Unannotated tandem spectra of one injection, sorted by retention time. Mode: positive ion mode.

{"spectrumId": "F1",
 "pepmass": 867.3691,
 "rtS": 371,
 "peaks": [[251.167, 65], [425.138, 68], [437.196, 103], [438.202, 97], [453.166, 999], [453.235, 85], [454.167, 258], [455.171, 155], [574.151, 66], [703.091, 70]]}

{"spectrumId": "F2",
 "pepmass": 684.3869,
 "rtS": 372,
 "peaks": [[200.084, 49], [229.879, 48], [270.185, 999], [271.185, 378], [272.199, 388], [272.246, 86], [273.196, 70], [437.190, 92], [447.030, 56], [622.225, 49]]}

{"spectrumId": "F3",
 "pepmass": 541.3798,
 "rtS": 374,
 "peaks": [[184.076, 17], [194.902, 16], [257.039, 15], [270.185, 612], [271.186, 171], [272.199, 999], [273.203, 249], [274.206, 47], [323.155, 15], [490.169, 15]]}

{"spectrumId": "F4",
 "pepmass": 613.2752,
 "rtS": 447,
 "peaks": [[301.142, 325], [333.198, 182], [333.240, 176], [335.121, 999], [335.213, 208], [336.121, 189], [336.213, 135], [337.223, 119], [339.117, 122], [408.312, 112]]}

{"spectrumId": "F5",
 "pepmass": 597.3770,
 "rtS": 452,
 "peaks": [[253.232, 30], [279.234, 32], [280.225, 48], [301.138, 264], [319.222, 999], [320.227, 310], [321.238, 69], [322.195, 29], [426.210, 29], [595.376, 75]]}

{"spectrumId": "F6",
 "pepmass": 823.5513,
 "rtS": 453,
 "peaks": [[321.207, 67], [379.168, 49], [381.256, 52], [527.316, 999], [528.322, 218], [528.437, 50], [529.318, 104], [543.292, 55], [545.314, 56], [549.311, 67]]}

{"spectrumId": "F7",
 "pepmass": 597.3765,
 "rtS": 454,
 "peaks": [[235.208, 127], [251.161, 134], [301.140, 213], [302.091, 132], [307.184, 132], [317.213, 144], [319.224, 999], [320.228, 436], [595.380, 155], [597.368, 151]]}

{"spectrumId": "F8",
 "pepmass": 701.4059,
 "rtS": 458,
 "peaks": [[184.072, 137], [301.148, 113], [307.215, 108], [315.101, 221], [385.210, 109], [403.361, 102], [407.247, 188], [410.288, 123], [556.339, 116], [701.407, 999]]}

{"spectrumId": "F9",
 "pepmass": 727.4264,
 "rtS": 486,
 "peaks": [[147.064, 159], [315.108, 181], [401.261, 185], [420.278, 191], [435.311, 291], [491.342, 179], [581.351, 153], [581.368, 187], [582.376, 203], [727.434, 999]]}

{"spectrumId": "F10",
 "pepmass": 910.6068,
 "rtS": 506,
 "peaks": [[162.075, 218], [162.101, 155], [163.077, 135], [164.011, 144], [421.336, 135], [577.518, 999], [578.520, 632], [579.524, 194], [673.385, 153], [899.034, 142]]}

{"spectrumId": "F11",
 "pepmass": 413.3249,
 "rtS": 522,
 "peaks": [[118.958, 161], [121.097, 194], [133.102, 164], [135.076, 167], [135.109, 197], [137.099, 189], [149.125, 189], [153.051, 170], [226.987, 172], [413.324, 999]]}

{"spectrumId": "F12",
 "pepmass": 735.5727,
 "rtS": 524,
 "peaks": [[164.010, 90], [184.072, 999], [184.106, 128], [185.078, 127], [350.266, 112], [369.302, 135], [375.289, 92], [379.278, 539], [380.286, 213], [409.292, 208]]}

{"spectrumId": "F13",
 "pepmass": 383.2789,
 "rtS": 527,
 "peaks": [[94.070, 369], [97.066, 441], [159.068, 882], [172.073, 999], [173.081, 446], [239.103, 374], [265.276, 354], [270.174, 389], [282.142, 369], [284.209, 487]]}

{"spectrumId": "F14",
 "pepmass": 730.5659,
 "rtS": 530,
 "peaks": [[47.067, 144], [133.086, 333], [183.984, 144], [184.072, 999], [221.133, 228], [313.290, 138], [589.527, 226], [590.521, 185], [591.521, 144], [713.553, 169]]}

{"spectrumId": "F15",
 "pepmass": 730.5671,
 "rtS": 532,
 "peaks": [[133.080, 185], [171.889, 164], [177.110, 170], [184.070, 999], [200.064, 140], [265.168, 175], [389.300, 196], [391.275, 194], [405.306, 168], [418.269, 136]]}

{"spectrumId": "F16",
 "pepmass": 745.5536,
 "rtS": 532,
 "peaks": [[127.111, 130], [145.066, 130], [184.072, 420], [265.251, 215], [308.285, 130], [578.521, 163], [603.101, 132], [603.530, 999], [604.537, 747], [605.549, 523]]}

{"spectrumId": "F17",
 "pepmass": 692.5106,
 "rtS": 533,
 "peaks": [[123.118, 284], [172.113, 300], [239.239, 419], [277.122, 280], [380.238, 280], [383.218, 502], [384.327, 288], [551.502, 888], [552.501, 448], [692.505, 999]]}

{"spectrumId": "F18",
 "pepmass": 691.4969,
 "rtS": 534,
 "peaks": [[141.131, 144], [236.937, 136], [237.182, 152], [335.225, 196], [377.274, 188], [405.287, 144], [551.510, 315], [552.502, 289], [553.497, 127], [691.498, 999]]}

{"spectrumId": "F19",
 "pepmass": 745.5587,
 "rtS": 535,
 "peaks": [[67.024, 110], [95.081, 136], [123.108, 160], [184.071, 270], [265.253, 199], [433.337, 107], [601.500, 109], [603.532, 999], [604.538, 304], [605.551, 256]]}

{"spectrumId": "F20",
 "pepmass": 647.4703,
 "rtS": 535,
 "peaks": [[195.096, 133], [289.220, 137], [309.093, 129], [333.276, 204], [335.215, 438], [335.295, 137], [359.312, 162], [363.300, 193], [391.271, 197], [647.470, 999]]}

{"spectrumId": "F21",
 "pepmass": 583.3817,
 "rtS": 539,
 "peaks": [[169.041, 207], [184.067, 281], [225.187, 188], [239.164, 306], [307.236, 199], [317.179, 229], [385.216, 235], [386.223, 212], [437.327, 629], [583.379, 999]]}

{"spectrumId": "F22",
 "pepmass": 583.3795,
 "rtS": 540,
 "peaks": [[221.151, 142], [230.136, 129], [239.159, 299], [256.100, 129], [301.138, 184], [305.257, 133], [437.330, 453], [438.319, 174], [460.000, 135], [583.381, 999]]}

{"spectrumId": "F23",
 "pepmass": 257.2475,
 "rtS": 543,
 "peaks": [[104.042, 84], [133.051, 115], [146.059, 315], [147.067, 439], [175.061, 999], [176.071, 104], [186.056, 286], [187.052, 84], [188.069, 374], [189.077, 147]]}

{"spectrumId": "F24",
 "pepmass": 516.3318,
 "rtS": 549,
 "peaks": [[202.123, 349], [203.123, 247], [220.130, 245], [248.127, 426], [249.127, 214], [257.246, 268], [266.136, 222], [456.308, 548], [457.311, 311], [516.329, 999]]}

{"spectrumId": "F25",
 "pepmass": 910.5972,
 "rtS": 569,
 "peaks": [[162.075, 613], [314.280, 125], [339.291, 151], [575.500, 316], [577.517, 999], [578.524, 513], [578.636, 103], [579.535, 114], [740.521, 121], [910.595, 142]]}

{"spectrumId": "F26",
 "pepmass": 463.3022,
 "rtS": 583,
 "peaks": [[125.135, 155], [181.056, 213], [253.099, 170], [284.040, 173], [308.014, 173], [337.179, 183], [351.173, 198], [353.211, 173], [417.355, 183], [463.308, 999]]}

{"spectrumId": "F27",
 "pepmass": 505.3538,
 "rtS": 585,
 "peaks": [[101.069, 682], [107.084, 607], [121.098, 607], [123.089, 728], [208.092, 654], [223.009, 672], [347.230, 597], [471.411, 691], [485.375, 765], [503.380, 999]]}

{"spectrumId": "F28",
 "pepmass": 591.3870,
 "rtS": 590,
 "peaks": [[151.085, 108], [191.111, 100], [260.162, 113], [375.347, 101], [473.305, 107], [479.259, 311], [480.264, 112], [589.428, 126], [589.480, 99], [591.389, 999]]}

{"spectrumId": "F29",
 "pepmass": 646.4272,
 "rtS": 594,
 "peaks": [[205.086, 166], [216.138, 166], [223.094, 577], [280.156, 228], [474.294, 187], [526.366, 162], [586.403, 503], [587.410, 216], [644.409, 231], [646.425, 999]]}

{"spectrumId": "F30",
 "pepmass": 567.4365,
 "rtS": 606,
 "peaks": [[123.118, 260], [175.110, 277], [202.120, 417], [203.107, 215], [203.128, 241], [220.138, 420], [248.128, 999], [249.131, 350], [260.158, 302], [266.139, 667]]}

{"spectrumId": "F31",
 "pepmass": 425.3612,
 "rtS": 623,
 "peaks": [[93.064, 99], [95.082, 158], [106.066, 89], [107.094, 158], [159.025, 99], [195.153, 102], [316.290, 121], [319.266, 92], [324.322, 126], [425.364, 999]]}

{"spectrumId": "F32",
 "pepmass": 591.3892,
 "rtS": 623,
 "peaks": [[95.085, 203], [125.071, 203], [147.039, 220], [167.071, 205], [214.081, 205], [223.090, 203], [367.307, 217], [407.278, 200], [543.483, 303], [591.390, 999]]}

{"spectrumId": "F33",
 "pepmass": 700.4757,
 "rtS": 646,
 "peaks": [[184.073, 156], [184.100, 135], [268.185, 127], [302.142, 133], [313.267, 128], [320.152, 215], [563.511, 118], [640.458, 221], [698.611, 160], [700.481, 999]]}

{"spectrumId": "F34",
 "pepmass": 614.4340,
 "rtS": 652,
 "peaks": [[101.067, 187], [180.196, 195], [260.160, 299], [268.034, 170], [321.157, 181], [348.104, 173], [502.317, 282], [598.555, 204], [612.311, 204], [614.435, 999]]}

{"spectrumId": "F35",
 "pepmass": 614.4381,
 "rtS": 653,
 "peaks": [[107.083, 139], [111.082, 161], [133.078, 169], [135.113, 169], [230.135, 141], [255.730, 139], [390.192, 157], [429.251, 133], [502.313, 437], [614.434, 999]]}

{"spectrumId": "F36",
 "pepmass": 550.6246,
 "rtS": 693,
 "peaks": [[101.074, 312], [147.075, 160], [175.148, 165], [254.280, 163], [277.095, 184], [284.801, 176], [350.310, 280], [369.392, 186], [387.133, 176], [550.622, 999]]}

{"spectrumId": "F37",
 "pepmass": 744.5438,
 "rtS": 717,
 "peaks": [[120.963, 338], [164.009, 467], [236.980, 294], [251.095, 346], [269.101, 999], [603.531, 443], [686.457, 314], [741.524, 322], [742.524, 342], [744.535, 568]]}

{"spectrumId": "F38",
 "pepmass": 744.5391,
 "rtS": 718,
 "peaks": [[164.011, 496], [233.083, 890], [251.092, 561], [269.103, 999], [375.070, 525], [604.523, 518], [687.448, 510], [687.485, 663], [688.485, 591], [744.534, 904]]}

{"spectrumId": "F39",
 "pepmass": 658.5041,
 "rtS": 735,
 "peaks": [[161.058, 161], [179.070, 153], [207.062, 289], [225.074, 999], [226.076, 174], [243.083, 153], [320.107, 156], [601.441, 305], [602.455, 272], [658.496, 603]]}

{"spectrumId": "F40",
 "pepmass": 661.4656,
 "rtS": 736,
 "peaks": [[101.041, 184], [207.063, 427], [225.075, 599], [226.079, 224], [489.317, 226], [490.308, 193], [601.445, 258], [658.496, 576], [659.505, 304], [661.472, 999]]}

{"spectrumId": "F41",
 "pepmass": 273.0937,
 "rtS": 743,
 "peaks": [[124.081, 206], [132.045, 208], [146.058, 272], [147.067, 326], [148.083, 381], [172.087, 224], [174.061, 235], [175.058, 999], [188.068, 383], [230.142, 410]]}

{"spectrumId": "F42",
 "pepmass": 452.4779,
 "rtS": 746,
 "peaks": [[124.085, 196], [146.093, 118], [207.138, 113], [228.230, 157], [230.241, 106], [256.248, 134], [337.088, 111], [341.981, 113], [384.789, 115], [452.479, 999]]}

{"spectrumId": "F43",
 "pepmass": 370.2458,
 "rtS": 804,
 "peaks": [[124.084, 999], [148.084, 201], [165.111, 177], [180.846, 150], [189.114, 135], [206.113, 133], [231.994, 137], [241.086, 144], [254.135, 139], [294.095, 137]]}

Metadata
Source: Pseudomonas aeruginosa
MS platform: maXis
Sample: strain: PA14; treatment: bicarbonate
Title: Bicarbonate and Pseudomonas 3D
